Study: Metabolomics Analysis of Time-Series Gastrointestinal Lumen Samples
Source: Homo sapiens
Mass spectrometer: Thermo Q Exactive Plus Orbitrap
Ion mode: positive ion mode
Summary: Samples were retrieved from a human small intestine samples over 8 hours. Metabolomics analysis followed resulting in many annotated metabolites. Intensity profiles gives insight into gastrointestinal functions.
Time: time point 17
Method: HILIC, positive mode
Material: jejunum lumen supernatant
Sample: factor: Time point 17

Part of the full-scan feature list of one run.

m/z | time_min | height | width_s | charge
597.3514 | 7.10 | 2.5e5 | 3 | -
540.2221 | 7.11 | 2.0e5 | 5 | -
88.0759 | 7.12 | 2.3e6 | 5 | -
375.9373 | 7.12 | 3.0e5 | 2 | -
208.0143 | 7.13 | 1.9e6 | 3 | 1
291.9758 | 7.13 | 2.9e5 | 3 | -
295.1664 | 7.13 | 2.5e5 | 2 | -
118.0865 | 7.13 | 2.3e6 | 2 | -
141.1588 | 7.13 | 1.5e6 | 2 | -
77.0388 | 7.13 | 1.3e6 | 5 | -
218.0771 | 7.13 | 1.2e6 | 2 | -
95.1532 | 7.13 | 5.0e5 | 2 | -
475.1724 | 7.13 | 2.8e5 | 3 | 1
106.0866 | 7.13 | 2.3e5 | 3 | -
645.3391 | 7.14 | 1.7e6 | 3 | 1
683.2948 | 7.14 | 1.0e6 | 4 | 1
214.1470 | 7.14 | 5.3e5 | 8 | -
115.1233 | 7.15 | 1.2e6 | 8 | -
67.4853 | 7.15 | 2.4e5 | 6 | -
118.0654 | 7.16 | 1.8e6 | 4 | -
72.0810 | 7.16 | 6.8e5 | 10 | -
116.1073 | 7.17 | 7.7e5 | 18 | -
112.8960 | 7.17 | 5.9e5 | 6 | -
100.1123 | 7.17 | 5.1e5 | 4 | 1
660.8835 | 7.19 | 2.0e6 | 2 | 2
115.1233 | 7.19 | 1.4e6 | 3 | -
669.3970 | 7.19 | 6.6e5 | 2 | 2
679.8608 | 7.19 | 4.3e5 | 2 | 2
683.4121 | 7.19 | 2.4e5 | 2 | 2
88.0759 | 7.20 | 2.3e6 | 6 | -
88.1123 | 7.21 | 5.8e5 | 17 | -
360.1928 | 7.21 | 5.1e5 | 4 | 1
118.0654 | 7.21 | 2.0e6 | 4 | -
172.0972 | 7.22 | 7.7e5 | 3 | 1
72.0810 | 7.23 | 8.1e5 | 2 | -
74.0847 | 7.24 | 3.1e5 | 5 | -
88.0759 | 7.25 | 2.3e6 | 10 | -
79.0214 | 7.25 | 2.1e5 | 29 | -
118.0654 | 7.25 | 2.1e6 | 3 | -
85.0285 | 7.25 | 8.3e5 | 1 | -
186.1129 | 7.26 | 2.2e5 | 2 | -
85.0285 | 7.27 | 1.4e6 | 2 | -
205.1212 | 7.27 | 7.3e5 | 3 | -
88.1123 | 7.28 | 6.4e5 | 14 | -
84.0810 | 7.28 | 5.2e5 | 3 | -
206.1361 | 7.28 | 2.8e5 | 4 | -
267.1558 | 7.29 | 2.6e6 | 9 | -
262.1656 | 7.29 | 9.7e5 | 3 | 1
64.1031 | 7.29 | 3.3e5 | 2 | -
126.1369 | 7.30 | 1.3e6 | 3 | -
85.0286 | 7.30 | 7.3e5 | 2 | -
176.0663 | 7.30 | 5.8e5 | 3 | -
128.1404 | 7.30 | 5.5e5 | 3 | -
149.1251 | 7.30 | 5.2e5 | 3 | -
140.0685 | 7.30 | 2.7e5 | 3 | -
165.0990 | 7.30 | 2.4e5 | 2 | -
222.0978 | 7.31 | 1.9e6 | 9 | 1
77.0388 | 7.31 | 1.3e6 | 13 | -
185.1964 | 7.31 | 1.1e6 | 3 | -
72.0809 | 7.31 | 8.5e5 | 4 | -
186.0766 | 7.31 | 7.3e5 | 8 | -
353.1928 | 7.31 | 6.9e5 | 2 | -
176.1398 | 7.31 | 5.0e5 | 3 | -
60.0447 | 7.31 | 4.4e5 | 36 | -
138.0554 | 7.31 | 3.6e5 | 5 | -
266.1353 | 7.31 | 3.4e5 | 6 | -
144.0659 | 7.31 | 2.0e5 | 6 | -
204.0874 | 7.31 | 2.0e6 | 10 | 1
115.1233 | 7.31 | 1.6e6 | 6 | -
465.1704 | 7.31 | 5.8e5 | 4 | 1
214.0348 | 7.31 | 4.7e5 | 8 | -
363.2556 | 7.31 | 4.3e5 | 2 | -
251.1373 | 7.31 | 3.7e5 | 6 | -
66.1157 | 7.31 | 2.2e5 | 3 | -
654.3829 | 7.31 | 2.1e5 | 3 | -
141.1587 | 7.32 | 1.1e6 | 3 | -
95.1532 | 7.32 | 4.7e5 | 3 | -
268.1594 | 7.32 | 3.1e5 | 8 | -
100.1123 | 7.33 | 7.0e5 | 9 | -
214.1484 | 7.33 | 5.0e5 | 8 | -
115.0869 | 7.33 | 4.8e5 | 3 | -
186.1292 | 7.33 | 4.3e5 | 3 | -
622.3400 | 7.34 | 5.7e5 | 3 | 2
611.3490 | 7.35 | 4.2e5 | 3 | 2
100.1123 | 7.36 | 6.2e5 | 4 | -
576.3521 | 7.37 | 1.2e6 | 7 | 1
145.1703 | 7.37 | 7.5e5 | 35 | -
479.2987 | 7.37 | 3.3e5 | 7 | -
283.1509 | 7.37 | 6.1e5 | 2 | -
214.1449 | 7.37 | 4.0e5 | 6 | -
598.3336 | 7.37 | 2.7e5 | 4 | 1
719.9205 | 7.38 | 2.1e6 | 3 | 2
722.3982 | 7.38 | 2.0e6 | 2 | 2
733.9357 | 7.38 | 1.5e6 | 2 | 2
733.3890 | 7.38 | 9.1e5 | 3 | 2
237.1241 | 7.38 | 6.2e5 | 3 | 1
249.1276 | 7.38 | 4.1e5 | 2 | -
79.0433 | 7.38 | 2.3e5 | 2 | -
730.3844 | 7.38 | 2.2e5 | 2 | 2
75.0936 | 7.38 | 2.2e5 | 29 | -
